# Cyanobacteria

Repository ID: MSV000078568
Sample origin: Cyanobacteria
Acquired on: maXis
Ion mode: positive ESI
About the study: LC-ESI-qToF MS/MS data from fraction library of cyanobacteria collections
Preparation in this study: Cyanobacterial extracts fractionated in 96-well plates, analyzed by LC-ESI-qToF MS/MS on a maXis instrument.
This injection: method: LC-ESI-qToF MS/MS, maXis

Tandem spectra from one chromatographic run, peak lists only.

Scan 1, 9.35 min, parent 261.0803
S [>50%]:
163.1457, 206.1637, 206.8586, 258.2738, 259.0803

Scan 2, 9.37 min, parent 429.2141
S [>50%]:
226.9510
M [15-50%]:
158.9667, 165.0984, 209.1516, 210.1167, 217.1516, 227.1753, 311.2925, 385.2253, 408.1918, 427.2844, 427.3314
W [<15%]:
175.0685, 175.0936, 185.1333, 187.9242, 191.1072, 199.1758, 231.1513, 245.1208, 280.1698, 365.1001, 368.2318, 387.2769, 387.3513, 397.2392, 426.2977, 426.3500

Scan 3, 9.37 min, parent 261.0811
S [>50%]:
208.1370
M [15-50%]:
110.1128, 176.9891, 178.9960, 222.0966, 232.8789, 259.1124

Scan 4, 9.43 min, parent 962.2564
S [>50%]:
647.2290, 747.3221, 757.3743
M [15-50%]:
158.9647, 224.0459, 226.9473, 231.1722, 266.8951, 279.1346, 300.0779, 301.9766, 339.2969, 369.1943, 384.2555, 385.1843, 401.2263, 442.8300, 457.3340, 558.0963, 572.2921, 634.8726, 640.2937, 703.3460, 706.8120, 754.3436, 828.5610, 886.4764, 941.9767

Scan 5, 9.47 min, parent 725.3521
S [>50%]:
145.0671, 226.9623, 294.9329, 344.2108, 348.2585, 381.2925, 435.2914, 545.2808, 551.4779, 574.4471, 592.4595, 593.4496, 610.4760, 707.4954, 721.3853
M [15-50%]:
119.0891, 139.1165, 194.1888, 305.0962, 348.9077, 362.2305, 418.1603, 445.2529, 452.2880, 477.3688, 548.4655, 642.4496, 722.4188

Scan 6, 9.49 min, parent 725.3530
S [>50%]:
564.4596, 592.4523, 722.4437
M [15-50%]:
158.0494, 226.9544, 250.0071, 296.2209, 304.9675, 342.2238, 381.2943, 385.2306, 392.2923, 420.3603, 547.4387, 555.3770, 556.3668, 565.5187, 570.8165, 574.4341, 575.4769, 591.3977, 631.9169, 643.2717, 643.4383, 691.9875, 722.5100, 723.5308, 725.3555

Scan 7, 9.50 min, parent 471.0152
S [>50%]:
116.0536, 172.1154, 173.1192
M [15-50%]:
115.9549, 161.0957, 172.0861, 177.0919, 226.9558, 235.1306, 268.0290, 286.0411, 331.8860, 333.2032, 335.9561, 386.2466, 399.2870, 409.4700, 438.2646, 453.4523, 456.3466, 467.4522, 468.3087, 468.4388, 468.5541, 469.2561, 469.2891, 469.3766, 469.4453

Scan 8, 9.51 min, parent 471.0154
S [>50%]:
116.0525, 172.1152, 173.1162, 469.2867
M [15-50%]:
128.1424, 156.1390, 174.1115, 266.0696, 286.0405, 287.0482, 288.0389, 337.1373, 395.1592, 431.1620, 467.1208, 469.3815
W [<15%]:
109.0772, 118.0514, 218.0696, 279.2304, 290.0224, 341.2086, 400.4049, 403.3247, 404.2643, 427.2542, 444.3672, 469.4543

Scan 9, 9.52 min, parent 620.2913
S [>50%]:
144.0790, 158.9650, 179.1143, 199.0489, 215.1120, 239.0860, 319.2134, 430.9142, 435.3866, 462.0857, 483.2819, 504.3097, 508.4334, 534.4530, 552.4219, 555.4285, 563.3959, 602.4767, 609.4363, 609.9233, 617.3710, 617.4604, 617.9370, 618.4384
M [15-50%]:
250.1927, 282.3145, 469.9247, 543.4003

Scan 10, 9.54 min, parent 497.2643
S [>50%]:
226.9535, 263.0656
M [15-50%]:
95.0482, 105.0726, 107.9640, 121.0644, 123.1134, 158.9718, 183.0699, 190.9084, 200.0493, 222.0334, 250.0760, 250.1924, 295.9482, 354.1000, 362.9211, 381.2880, 407.2098, 409.1756, 455.3137, 459.3945, 477.2290, 495.2536, 495.3280, 495.3633, 495.3987
W [<15%]:
497.2684

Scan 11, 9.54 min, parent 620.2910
S [>50%]:
227.0814, 280.0554, 610.4086, 617.3735, 617.4525, 617.9279
M [15-50%]:
126.1343, 175.0823, 210.1187, 257.1899, 265.0771, 273.1557, 279.0640, 312.3079, 333.1883, 334.2278, 351.1295, 425.2613, 439.3602, 502.5457, 515.3613, 551.2668, 552.2531, 584.7142, 587.4165, 591.9343, 599.3691, 616.4611

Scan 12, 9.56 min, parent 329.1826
S [>50%]:
327.2210
M [15-50%]:
127.1442, 143.0299, 174.9876, 186.2280, 190.0818, 247.0895, 262.1052, 262.9208, 286.2731, 305.2870, 310.2438, 310.3139, 326.3734, 327.0210, 327.1908, 327.3429, 327.3831

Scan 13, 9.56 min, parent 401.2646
S [>50%]:
147.1202, 365.3163, 383.3337
M [15-50%]:
109.1013, 119.0890, 123.1223, 129.0969, 133.1134, 137.0960, 151.1153, 159.1137, 166.1733, 175.1140, 178.1711, 179.1045, 185.1299, 187.1553, 193.1999, 197.9666, 199.0796, 200.9228, 205.1159, 205.1472, 205.1972, 229.1913, 399.2164, 399.2614, 399.3046

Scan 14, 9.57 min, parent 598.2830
S [>50%]:
587.9130, 595.3776, 596.3892
M [15-50%]:
95.0909, 133.0836, 168.9964, 226.1350, 226.9552, 227.2014, 239.0643, 247.0457, 312.8568, 326.3269, 354.8868, 355.1230, 365.2090, 377.2233, 463.4081, 523.3559, 529.3864, 567.3035, 567.4220, 571.4151, 577.2709, 580.5359, 588.4009, 589.2749, 595.9102

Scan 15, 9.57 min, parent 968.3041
S [>50%]:
226.9489, 347.0848, 451.2523, 545.2495, 595.2806, 731.3639, 749.3781, 794.3372, 795.3427, 796.3026, 826.3350, 872.4599, 875.0361, 901.4507, 904.5158, 918.4571, 919.4492, 920.4418, 922.4891, 932.4684, 950.4874, 951.4805, 952.4814
M [15-50%]:
63.9419, 191.0734, 239.0294, 414.1050, 893.4133

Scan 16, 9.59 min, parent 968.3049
S [>50%]:
699.3389, 749.3711, 794.3300, 826.3412, 950.4807
M [15-50%]:
296.0476, 299.1541, 384.0888, 451.2428, 452.2473, 506.1565, 550.2543, 595.2775, 643.3301, 655.3670, 662.3199, 717.3541, 756.2710, 796.3475, 806.3215, 904.5077, 918.4578, 919.4625, 920.4647, 932.4742, 936.4599, 937.4583, 951.4777

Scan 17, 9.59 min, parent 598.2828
S [>50%]:
595.3824
M [15-50%]:
178.1126, 209.0414, 223.8905, 226.9465, 243.9406, 259.0826, 267.2684, 297.1785, 306.8884, 313.2370, 343.2178, 358.7846, 370.2111, 420.8293, 460.9185, 465.2303, 485.3791, 500.3849, 509.2411, 530.4032, 552.3094, 555.3672, 579.4194, 587.9252, 595.1484, 595.9186, 596.4824

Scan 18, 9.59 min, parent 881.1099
S [>50%]:
471.1042, 473.1031
M [15-50%]:
172.1163, 472.1069, 474.1027, 475.1009
W [<15%]:
106.9554, 128.1401, 142.9371, 158.9636, 179.1098, 200.9510, 226.9494, 233.1564, 256.9540, 268.0197, 271.0322, 284.1729, 288.0636, 289.9342, 369.1284, 382.1279, 429.1727, 469.3897, 527.2460, 558.2830, 651.2645, 876.0076

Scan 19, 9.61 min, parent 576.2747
S [>50%]:
574.4052
M [15-50%]:
166.0938, 177.1155, 178.1258, 187.9971, 194.1053, 209.1461, 215.1351, 232.1346, 239.1996, 249.1957, 267.2130, 333.1810, 392.6900, 409.2521, 439.7665, 469.3723, 507.1640, 565.3879, 565.4242, 565.9013, 570.3452, 572.8423, 573.3326, 573.4308, 573.4866, 573.9033, 574.5026

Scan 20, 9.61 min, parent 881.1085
S [>50%]:
471.1035, 473.1000
M [15-50%]:
172.1149, 472.1087, 474.1083, 475.0992
W [<15%]:
173.1165, 174.1158, 226.9520, 227.0814, 268.0260, 270.9802, 283.2678, 286.0489, 337.1187, 409.1555, 472.0574, 474.9367, 491.1694, 537.9141, 578.3899, 661.8025, 726.4005, 748.4802, 816.8134, 837.4889, 878.5325, 879.5894

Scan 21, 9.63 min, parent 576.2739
S [>50%]:
573.4234, 573.9025, 574.4109
M [15-50%]:
91.0560, 116.0619, 121.1015, 133.0835, 144.0763, 167.1107, 177.1180, 216.8985, 226.9506, 265.1903, 298.1664, 320.1877, 337.2500, 373.2452, 439.2418, 440.2487, 459.2919, 464.2003, 507.1278, 535.3771, 565.3983, 566.4265, 567.4214, 573.3348, 574.5878

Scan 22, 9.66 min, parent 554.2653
S [>50%]:
551.3577
M [15-50%]:
173.0792, 173.1787, 189.1630, 197.9749, 205.1186, 210.1157, 268.9592, 287.1860, 298.1670, 348.2792, 354.9878, 373.2300, 487.3271, 488.3578, 535.4832, 543.3860, 543.8811, 549.3109, 551.9100, 552.3507, 552.3938
W [<15%]:
228.1049, 257.2250, 301.2336, 342.3411, 416.1561, 419.2508

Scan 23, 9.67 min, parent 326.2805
S [>50%]:
256.2615
M [15-50%]:
102.0892, 130.1185, 156.1711, 158.1517, 175.1191, 189.0270, 213.0941, 243.8969, 257.2708, 258.2728, 267.1576, 285.2920, 293.1888, 294.1879, 324.2328

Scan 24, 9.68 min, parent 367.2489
S [>50%]:
129.0721, 143.0609, 145.1017, 155.9252, 158.9662, 184.8918, 215.1762, 216.9193, 219.2111, 226.0513, 229.0588, 254.1962, 267.2652, 281.1788, 286.0208, 301.1812, 323.0213, 326.3414, 329.1078, 349.8893, 351.3125, 351.3423, 364.3274, 364.3996, 365.1826, 365.2623, 365.2949, 367.2543

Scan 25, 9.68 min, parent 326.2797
S [>50%]:
256.2637
M [15-50%]:
226.1650, 257.2670
W [<15%]:
121.9637, 157.0977, 168.0743, 180.1740, 251.1566, 256.3102, 269.1781, 284.2803, 285.3011, 303.2879, 311.1593, 314.7144, 321.1216, 324.0671, 324.2281

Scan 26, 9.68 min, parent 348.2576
S [>50%]:
158.9662, 235.9336, 243.8412, 287.0649, 306.2056, 306.8989, 309.2003, 317.1830, 331.2591, 332.2412, 346.1661, 346.2344

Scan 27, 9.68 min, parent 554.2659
S [>50%]:
232.1347, 265.1712, 304.0715, 314.7391, 543.3808, 551.3556, 551.6190, 551.8773, 552.3593, 552.3959
M [15-50%]:
232.2045, 261.0336, 275.1259, 337.2505, 417.7410, 428.2499, 439.3230, 490.3896, 499.4240, 499.8555, 516.4147, 517.1068, 518.3291, 525.3563, 535.3226, 545.3918, 550.6367, 552.1085

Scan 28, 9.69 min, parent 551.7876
S [>50%]:
177.1138, 210.1159, 232.1317, 254.1359, 481.2566, 543.8848, 549.3441
M [15-50%]:
137.0914, 181.1207, 197.7875, 215.1207, 222.1433, 373.2035, 386.3677, 417.7491, 470.3705, 472.2220, 482.2718, 508.2852, 517.3873, 542.8715, 543.4419, 549.4579

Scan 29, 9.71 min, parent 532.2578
S [>50%]:
530.4737
M [15-50%]:
529.3062, 530.3289, 530.3654
W [<15%]:
135.0789, 184.9783, 201.1343, 216.9924, 219.1285, 226.9505, 234.1763, 243.1487, 264.2679, 359.1389, 367.1393, 395.2256, 395.7281, 420.2212, 422.7784, 425.2942, 445.3531, 446.8829, 453.7739, 485.3551, 501.3555, 521.8865, 529.3907, 529.8076

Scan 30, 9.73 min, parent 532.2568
S [>50%]:
530.4675
M [15-50%]:
358.2748, 457.7374, 521.3615, 529.3942, 529.8788, 530.3781
W [<15%]:
150.1337, 201.0865, 210.1217, 226.9557, 251.1756, 259.9097, 262.1375, 298.1742, 313.1737, 321.1359, 395.7164, 404.3803, 431.3065, 448.3565, 463.1512, 484.3672, 520.8282, 521.8535, 522.8724, 530.2277, 530.3369

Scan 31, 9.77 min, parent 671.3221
S [>50%]:
146.9812, 199.0913, 243.1002, 259.1345, 314.2351, 315.1529, 339.1531, 371.3000, 402.3151, 457.3219, 458.3326, 465.2144, 508.7215, 532.3538, 600.4366, 607.2197, 647.4631, 668.3571, 668.6011, 669.4135
M [15-50%]:
219.1057, 243.1431, 341.1703, 456.3133, 518.3438, 580.3647, 599.4426, 610.4158

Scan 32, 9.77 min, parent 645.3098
S [>50%]:
188.1204, 427.3243, 431.3214, 433.2914, 470.3324, 535.2380, 555.3731, 641.4056, 643.4135
M [15-50%]:
104.8751, 112.1241, 151.0961, 165.0982, 200.0780, 219.0967, 233.1185, 279.1445, 281.1360, 321.1579, 347.0930, 391.3831, 428.3140, 485.2750, 509.2332, 513.3816, 556.4005, 599.4340, 629.3062

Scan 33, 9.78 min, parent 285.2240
S [>50%]:
103.0748, 111.1152, 125.0968, 137.0266, 162.0928, 185.1523, 185.1847, 201.1902, 207.1363, 229.2184, 237.2198, 283.0379, 283.1848, 283.2857
M [15-50%]:
117.0893, 126.1393, 139.9959, 174.1589, 190.1319, 216.9258, 217.1082, 226.9564, 227.1783, 230.2657, 237.1953, 240.2357, 254.8128, 255.1496

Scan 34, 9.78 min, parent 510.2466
S [>50%]:
177.1056, 276.1669, 499.3529, 507.3174, 508.3392
M [15-50%]:
133.0910, 188.1002, 232.1325, 254.1462, 287.6831, 301.1443, 312.1966, 313.1184, 313.1783, 329.2280, 336.7585, 452.8224, 455.3623, 466.2583, 471.1189, 489.3959, 499.8683, 500.2086, 500.3600, 504.2084, 507.8030, 508.5362, 508.5920

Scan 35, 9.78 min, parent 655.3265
S [>50%]:
259.1300, 260.1640, 329.2413, 357.2127, 455.3061, 652.4409, 653.4341
M [15-50%]:
133.0703, 187.1531, 195.0942, 210.0820, 247.1436, 260.1415, 261.1438, 265.1504, 268.2657, 271.1479, 274.1541, 298.1820, 359.2207, 375.1908, 416.2228, 457.3243, 523.3168, 589.3290, 610.3969, 623.4236, 642.8144

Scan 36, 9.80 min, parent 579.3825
S [>50%]:
576.3785, 576.8871, 577.3951, 577.4742
M [15-50%]:
120.0904, 165.0550, 167.1398, 181.0812, 190.1237, 191.1072, 197.0893, 216.1471, 225.1466, 242.9326, 265.1463, 271.2233, 275.1138, 301.2307, 305.1805, 308.9146, 337.1239, 354.1577, 374.8981, 457.3645, 503.4092, 513.7928, 532.7450, 545.3706

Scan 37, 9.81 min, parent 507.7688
S [>50%]:
166.0868, 210.1167, 270.9743, 276.1544, 291.1563, 350.7919, 359.3063, 371.1665, 476.2797, 487.3733, 499.3481, 499.8618, 504.8448
M [15-50%]:
45.0518, 114.8523, 224.1296, 254.1432, 288.9266, 341.3536, 380.2918, 396.1732, 441.7427, 452.2385, 460.4548, 467.3504, 492.5396, 505.3889, 505.4628

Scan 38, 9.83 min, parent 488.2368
S [>50%]:
153.0519, 351.1978, 351.7025, 352.1942, 357.1594, 360.2043, 377.2168, 379.2174, 408.3082, 477.8407, 485.2842, 485.3670, 485.7906, 485.8630, 486.3705
M [15-50%]:
223.0880, 303.0324, 306.9765, 307.1753, 351.1420, 381.2777, 425.3613, 443.3078, 477.3438, 485.1144, 485.3189, 486.4992

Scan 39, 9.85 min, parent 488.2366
S [>50%]:
121.0735, 136.1127, 166.0892, 169.1988, 171.0102, 183.0436, 188.1014, 209.0478, 221.1367, 265.9599, 289.2172, 317.0563, 351.6946, 355.2553, 358.7706, 363.2089, 389.3273, 395.7254, 419.2645, 455.3110, 477.3480, 478.3397, 485.2979, 485.3564, 485.8541, 486.2903, 486.4420, 486.7273

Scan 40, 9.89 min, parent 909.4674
S [>50%]:
187.0714, 221.0807, 226.9474, 256.9645, 282.9878, 362.9259, 366.0665, 375.2217, 451.0629, 498.8879, 508.3588, 551.4701, 562.1941, 563.3506, 622.1135, 634.8721, 635.2595, 647.4895, 702.8804, 703.4684, 728.8618, 749.4016, 770.8436, 832.6395, 848.5443, 857.8785
M [15-50%]:
230.1541, 448.0211

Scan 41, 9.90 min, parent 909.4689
S [>50%]:
158.9614, 226.9525, 634.8796, 659.4390, 839.8339
M [15-50%]:
189.1268, 253.1043, 265.0270, 294.9447, 310.2317, 335.3477, 362.9315, 423.0921, 443.0578, 446.7932, 448.0137, 467.3557, 498.9018, 557.2009, 625.4943, 679.2578, 702.8204, 838.5773, 840.5606, 874.5001, 889.6403, 890.5366, 906.7010

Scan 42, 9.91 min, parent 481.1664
S [>50%]:
479.4060
M [15-50%]:
479.2921
W [<15%]:
120.0841, 128.9553, 149.0224, 156.9889, 204.1465, 217.1756, 257.2172, 259.1098, 310.1335, 319.2934, 343.1306, 411.3336, 414.3505, 418.3049, 419.4248, 433.3736, 437.5216, 438.6835, 439.1462, 441.2916, 441.3322, 442.2954, 442.3320, 455.8136, 478.4065, 479.4833

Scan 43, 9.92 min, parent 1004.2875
S [>50%]:
72.8994, 178.0925, 215.1833, 243.9391, 257.0800, 417.1825, 430.9084, 437.1888, 465.2418, 567.8854, 790.3433, 987.4541, 994.1970
M [15-50%]:
158.9772, 226.9529, 245.0809, 310.2072, 352.9089, 409.2267, 433.2494, 459.8882, 480.0836, 566.8828, 787.8559, 831.6658, 904.4916, 959.3362, 1002.7478

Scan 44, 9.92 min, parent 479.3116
S [>50%]:
196.9864, 237.2266, 415.0273, 461.3701, 476.3980, 477.3262
M [15-50%]:
158.9571, 175.1467, 179.9882, 221.1552, 233.1133, 271.1650, 334.2228, 394.2201, 395.2281, 411.3386, 415.2543, 436.3238, 441.3001, 441.6727, 477.0952, 477.2844

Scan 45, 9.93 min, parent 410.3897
S [>50%]:
101.0596, 123.1187, 129.0751, 172.1132, 176.0405, 184.8875, 186.2211, 208.9421, 221.1286, 311.2665, 330.2297, 352.2856, 371.2312, 371.7350, 389.2462, 392.3654, 395.3350, 395.3745, 408.3859

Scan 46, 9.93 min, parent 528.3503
S [>50%]:
526.2936
M [15-50%]:
105.0693, 116.0499, 145.0991, 155.0677, 177.1114, 189.1131, 210.1143, 229.1174, 231.1338, 247.2068, 271.1683, 311.2033, 331.1742, 356.1985, 356.2661, 374.9028, 416.3133, 443.3092, 465.0916, 473.3974, 520.2957, 524.7850, 525.2885, 525.5054, 525.6286, 526.1990, 526.8199

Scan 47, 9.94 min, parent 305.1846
S [>50%]:
149.0202, 154.9712, 212.2312, 226.1427, 229.1569, 237.1410, 242.0380, 295.1365, 301.8710, 302.7359, 303.1265

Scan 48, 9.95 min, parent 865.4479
S [>50%]:
152.0817, 174.9416, 226.8794, 226.9513, 322.8664, 330.2338, 342.1930, 349.0846, 362.9243, 421.1182, 423.2442, 471.1278, 491.2457, 582.8295, 691.4113, 699.4711, 727.8174, 744.3634, 746.5908, 825.4353, 837.5359, 862.6536, 863.4799
M [15-50%]:
158.9623, 170.9797, 177.1116, 466.8532, 860.6522

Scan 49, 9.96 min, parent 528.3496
S [>50%]:
146.0908, 198.0913, 238.1625, 245.0532, 461.3493, 525.2841, 525.5608, 526.2928
M [15-50%]:
105.0708, 140.1449, 173.0754, 175.0416, 226.9453, 232.1152, 234.0290, 257.9392, 265.1732, 306.8977, 307.9792, 333.2418, 337.1470, 363.1499, 413.2178, 420.8896, 425.3665, 463.2745, 526.4014, 526.4585

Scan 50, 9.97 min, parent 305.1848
S [>50%]:
115.0727, 149.0180, 208.0721, 218.9392, 237.1108, 292.2079, 303.1069, 303.1370, 303.1658

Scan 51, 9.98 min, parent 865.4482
S [>50%]:
226.9500
M [15-50%]:
189.1574, 229.1602, 235.1631, 275.9012, 288.9213, 311.2989, 411.0573, 415.3163, 431.2029, 444.3710, 447.8972, 465.2174, 471.0966, 473.1104, 474.1263, 525.8308, 528.1649, 530.2476, 591.8867, 662.4803, 676.2398, 682.4113, 702.8476, 727.2872, 798.4211, 800.2269, 863.5577
